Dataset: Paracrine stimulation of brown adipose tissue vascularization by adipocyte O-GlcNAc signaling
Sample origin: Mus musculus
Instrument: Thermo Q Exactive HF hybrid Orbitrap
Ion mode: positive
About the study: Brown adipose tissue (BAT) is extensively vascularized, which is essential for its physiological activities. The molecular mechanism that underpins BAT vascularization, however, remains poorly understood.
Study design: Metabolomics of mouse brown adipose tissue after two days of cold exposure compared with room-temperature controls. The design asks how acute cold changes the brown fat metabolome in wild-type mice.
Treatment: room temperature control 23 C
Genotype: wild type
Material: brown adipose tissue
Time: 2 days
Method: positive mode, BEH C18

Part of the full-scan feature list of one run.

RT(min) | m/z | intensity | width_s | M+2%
0.89 | 233.9459 | 3.4e5 | 4 | -
0.90 | 275.0527 | 4.2e6 | 5 | 2
0.90 | 535.0835 | 4.1e5 | 4 | -
0.90 | 198.0434 | 3.6e5 | 4 | -
0.91 | 368.0411 | 1.0e6 | 5 | -
0.91 | 120.9663 | 9.0e5 | 3 | -
0.91 | 338.0305 | 8.1e5 | 5 | -
0.91 | 607.8804 | 3.4e5 | 5 | -
0.91 | 89.0235 | 3.0e5 | 4 | -
0.92 | 192.0869 | 4.0e6 | 5 | -
0.92 | 521.0677 | 3.8e6 | 4 | 5
0.92 | 283.0190 | 2.6e6 | 5 | -
0.92 | 237.0161 | 2.1e6 | 4 | -
0.92 | 298.9929 | 9.3e5 | 6 | -
0.92 | 359.0139 | 9.2e5 | 3 | -
0.92 | 347.8494 | 9.0e5 | 6 | -
0.92 | 378.1161 | 7.7e5 | 4 | -
0.92 | 140.9949 | 7.3e5 | 4 | -
0.92 | 348.8572 | 5.6e5 | 7 | -
0.92 | 116.9949 | 5.2e5 | 5 | -
0.92 | 291.9069 | 4.2e5 | 7 | -
0.92 | 198.9656 | 4.2e5 | 4 | -
0.92 | 543.0499 | 3.8e5 | 4 | -
0.92 | 99.9884 | 3.8e5 | 5 | -
0.92 | 543.8045 | 3.6e5 | 4 | -
0.92 | 442.1112 | 3.5e5 | 7 | -
0.92 | 341.0033 | 3.5e5 | 4 | -
0.92 | 141.0548 | 3.3e5 | 5 | -
0.92 | 303.0475 | 3.1e5 | 4 | -
0.93 | 219.0055 | 2.2e6 | 5 | -
0.93 | 113.0347 | 2.1e6 | 6 | -
0.93 | 273.0371 | 1.9e6 | 5 | -
0.93 | 445.8267 | 1.5e6 | 5 | -
0.93 | 503.0570 | 1.1e6 | 4 | -
0.93 | 509.9032 | 9.0e5 | 6 | -
0.93 | 267.8832 | 5.9e5 | 7 | -
0.93 | 410.0883 | 5.9e5 | 6 | -
0.93 | 281.8988 | 5.3e5 | 7 | -
0.93 | 533.0679 | 4.8e5 | 4 | -
0.93 | 85.0285 | 4.4e5 | 5 | -
0.93 | 255.0266 | 3.7e5 | 4 | -
0.93 | 641.7808 | 3.5e5 | 4 | -
0.93 | 250.8804 | 3.5e5 | 7 | -
0.94 | 145.0497 | 7.7e5 | 8 | -
0.94 | 204.0869 | 6.2e5 | 5 | -
0.94 | 295.8780 | 4.0e5 | 7 | -
0.94 | 247.0579 | 5.0e6 | 4 | -
0.95 | 204.1233 | 3.3e6 | 7 | -
0.95 | 397.0756 | 1.0e6 | 8 | -
0.95 | 383.0851 | 1.0e6 | 7 | -
0.95 | 173.0212 | 7.8e5 | 5 | -
0.95 | 201.9327 | 5.3e5 | 8 | -
0.95 | 154.9419 | 3.0e5 | 8 | -
0.95 | 252.9187 | 3.0e5 | 7 | -
0.96 | 229.9275 | 1.4e6 | 8 | -
0.96 | 215.9119 | 8.7e5 | 8 | -
0.96 | 97.0286 | 5.6e5 | 8 | -
0.96 | 411.9255 | 4.0e5 | 8 | -
0.96 | 221.0593 | 3.9e5 | 4 | -
0.96 | 231.0266 | 3.7e5 | 5 | -
0.96 | 198.9092 | 3.3e5 | 8 | -
0.97 | 136.9314 | 4.7e5 | 9 | -
0.98 | 185.0308 | 1.2e6 | 6 | -
0.98 | 197.9014 | 3.2e5 | 8 | -
0.99 | 280.1391 | 1.1e6 | 12 | -
0.99 | 302.0635 | 7.8e5 | 5 | -
0.99 | 124.0395 | 5.7e5 | 5 | -
0.99 | 257.2476 | 4.7e5 | 100 | -
0.99 | 131.9506 | 4.6e5 | 5 | -
0.99 | 242.9352 | 3.7e5 | 3 | -
1.00 | 284.0529 | 9.2e5 | 4 | -
1.00 | 324.0591 | 7.6e5 | 5 | -
1.00 | 189.9562 | 6.8e5 | 4 | -
1.00 | 241.9274 | 5.1e5 | 4 | -
1.00 | 190.9639 | 4.9e5 | 3 | -
1.00 | 174.9916 | 4.8e5 | 5 | -
1.00 | 339.9041 | 4.3e5 | 4 | -
1.00 | 277.0584 | 3.5e5 | 3 | -
1.01 | 207.9667 | 4.9e5 | 4 | -
1.02 | 118.0865 | 4.4e6 | 6 | -
1.02 | 124.0590 | 2.7e6 | 4 | -
1.02 | 259.0938 | 7.3e5 | 5 | -
1.02 | 233.9822 | 5.1e5 | 4 | -
1.03 | 286.0968 | 5.4e5 | 4 | -
1.03 | 273.0843 | 4.7e5 | 5 | -
1.04 | 155.0106 | 1.9e6 | 5 | -
1.04 | 159.0279 | 4.3e5 | 5 | -
1.05 | 332.5618 | 3.3e5 | 5 | -
1.06 | 113.0000 | 3.3e6 | 3 | -
1.06 | 182.1039 | 6.4e5 | 7 | -
1.07 | 148.0429 | 3.6e6 | 4 | 4
1.07 | 166.0535 | 1.6e6 | 5 | 4
1.10 | 224.1283 | 7.3e5 | 13 | -
1.14 | 154.0441 | 2.3e6 | 5 | -
1.14 | 73.0649 | 1.4e6 | 13 | -
1.14 | 131.9300 | 9.0e5 | 13 | -
1.14 | 172.9567 | 6.0e5 | 11 | -
1.14 | 154.0379 | 5.9e5 | 5 | -
1.15 | 102.1279 | 5.0e5 | 13 | -
1.16 | 183.0848 | 1.1e6 | 4 | -
1.16 | 328.1060 | 3.1e5 | 8 | -
1.20 | 130.0501 | 1.3e6 | 2 | -
1.20 | 290.1347 | 3.0e5 | 5 | -
1.21 | 113.0347 | 4.4e6 | 3 | 3
1.21 | 132.1020 | 1.2e6 | 2 | -
1.21 | 87.0442 | 3.2e5 | 16 | -
1.22 | 224.9486 | 3.8e5 | 18 | -
1.23 | 245.0770 | 1.8e6 | 7 | -
1.23 | 267.0588 | 5.2e5 | 7 | -
1.23 | 194.1179 | 3.9e5 | 15 | -
1.24 | 165.0549 | 4.8e6 | 5 | -
1.24 | 136.0759 | 3.8e6 | 6 | -
1.24 | 86.0966 | 2.9e6 | 2 | -
1.24 | 128.9510 | 2.6e6 | 24 | -
1.24 | 123.0443 | 1.3e6 | 6 | -
1.24 | 170.9819 | 7.2e5 | 18 | -
1.24 | 147.0443 | 6.7e5 | 5 | -
1.24 | 125.9865 | 5.6e5 | 114 | -
1.24 | 84.0446 | 4.7e5 | 5 | -
1.24 | 343.9938 | 3.6e5 | 5 | -
1.24 | 260.9931 | 3.5e5 | 4 | -
1.24 | 91.0544 | 3.0e5 | 7 | -
1.25 | 119.0493 | 6.9e5 | 6 | 7
1.27 | 114.9717 | 1.5e6 | 85 | -
1.28 | 141.9588 | 4.5e6 | 7 | -
1.28 | 325.0431 | 1.5e6 | 10 | -
1.28 | 184.9858 | 1.1e6 | 14 | -
1.28 | 193.9303 | 4.0e5 | 20 | -
1.29 | 190.0712 | 1.9e6 | 2 | -
1.30 | 126.9717 | 1.0e6 | 20 | -
1.30 | 193.0684 | 4.1e5 | 6 | -
1.30 | 212.0532 | 4.1e5 | 5 | -
1.31 | 348.0703 | 1.9e6 | 7 | -
1.31 | 172.0607 | 4.0e5 | 4 | -
1.31 | 321.1656 | 3.5e5 | 3 | -
1.36 | 291.9513 | 1.1e6 | 8 | -
1.36 | 161.9698 | 4.0e5 | 14 | -
1.36 | 215.0165 | 3.7e5 | 6 | -
1.37 | 182.9854 | 1.2e6 | 18 | -
1.37 | 84.9598 | 1.1e6 | 14 | -
1.37 | 116.9721 | 6.6e5 | 31 | -
1.37 | 152.0569 | 4.4e5 | 12 | -
1.37 | 129.0185 | 3.6e5 | 8 | -
1.37 | 139.0028 | 2.9e5 | 6 | -
1.38 | 143.9592 | 8.8e5 | 24 | -
1.38 | 76.7695 | 5.7e5 | 4 | -
1.38 | 311.5439 | 4.3e5 | 5 | -
1.38 | 283.2631 | 3.9e5 | 115 | -
1.39 | 364.0653 | 4.1e6 | 12 | 2
1.39 | 613.1593 | 1.8e6 | 4 | 9
1.39 | 142.9666 | 1.1e6 | 26 | -
1.39 | 96.9611 | 1.0e6 | 77 | -
1.39 | 333.5389 | 6.0e5 | 4 | -
1.39 | 281.2475 | 5.3e5 | 139 | -
1.39 | 76.7702 | 3.9e5 | 4 | -
1.40 | 163.9769 | 1.5e6 | 15 | -
1.40 | 121.0078 | 3.8e5 | 18 | -
1.41 | 132.0989 | 4.1e5 | 7 | -
1.43 | 163.9769 | 1.5e6 | 4 | -
1.43 | 201.0526 | 5.9e5 | 8 | -
1.47 | 184.9858 | 8.9e5 | 10 | -
1.48 | 242.9826 | 5.1e5 | 5 | -
1.48 | 135.1179 | 3.3e5 | 7 | -
1.49 | 98.9843 | 4.3e6 | 2 | -
1.49 | 133.0992 | 6.2e5 | 7 | -
1.49 | 90.0551 | 5.7e5 | 6 | -
1.49 | 154.0477 | 3.9e5 | 5 | -
1.51 | 98.9843 | 3.9e6 | 8 | -
1.53 | 233.1134 | 1.4e6 | 6 | -
1.53 | 133.0995 | 5.0e5 | 5 | -
1.54 | 89.1154 | 4.3e6 | 4 | -
1.56 | 141.9588 | 4.6e6 | 3 | -
1.56 | 132.1050 | 1.0e6 | 9 | -
1.57 | 126.9717 | 9.1e5 | 5 | -
1.57 | 375.5100 | 5.1e5 | 9 | -
1.57 | 480.1496 | 4.0e5 | 8 | -
1.57 | 350.0514 | 3.8e5 | 10 | -
1.57 | 97.0285 | 3.2e5 | 3 | -
1.58 | 697.1015 | 6.9e5 | 7 | -
1.59 | 447.9715 | 7.2e5 | 11 | -
1.60 | 182.9854 | 1.1e6 | 7 | -
1.60 | 87.1000 | 1.1e6 | 3 | -
1.60 | 223.5230 | 3.7e5 | 9 | -
1.61 | 141.9588 | 4.6e6 | 2 | -
1.61 | 73.0649 | 9.8e5 | 3 | -
1.61 | 97.0285 | 3.3e5 | 8 | -
1.63 | 184.9858 | 9.1e5 | 3 | -
1.64 | 141.9587 | 4.9e6 | 3 | -
1.64 | 73.0649 | 1.1e6 | 3 | -
1.64 | 142.9666 | 9.7e5 | 69 | -
1.65 | 132.1049 | 9.5e5 | 6 | -
1.67 | 269.0881 | 2.8e6 | 27 | -
1.69 | 128.9509 | 2.2e6 | 7 | -
1.70 | 265.0852 | 1.0e6 | 5 | 5
1.70 | 126.9717 | 1.0e6 | 60 | -
1.70 | 143.9591 | 9.5e5 | 8 | -
1.70 | 268.1039 | 3.6e5 | 8 | -
1.76 | 98.9843 | 2.9e6 | 11 | -
1.76 | 128.9510 | 2.8e6 | 11 | -
1.76 | 143.9592 | 9.8e5 | 5 | -
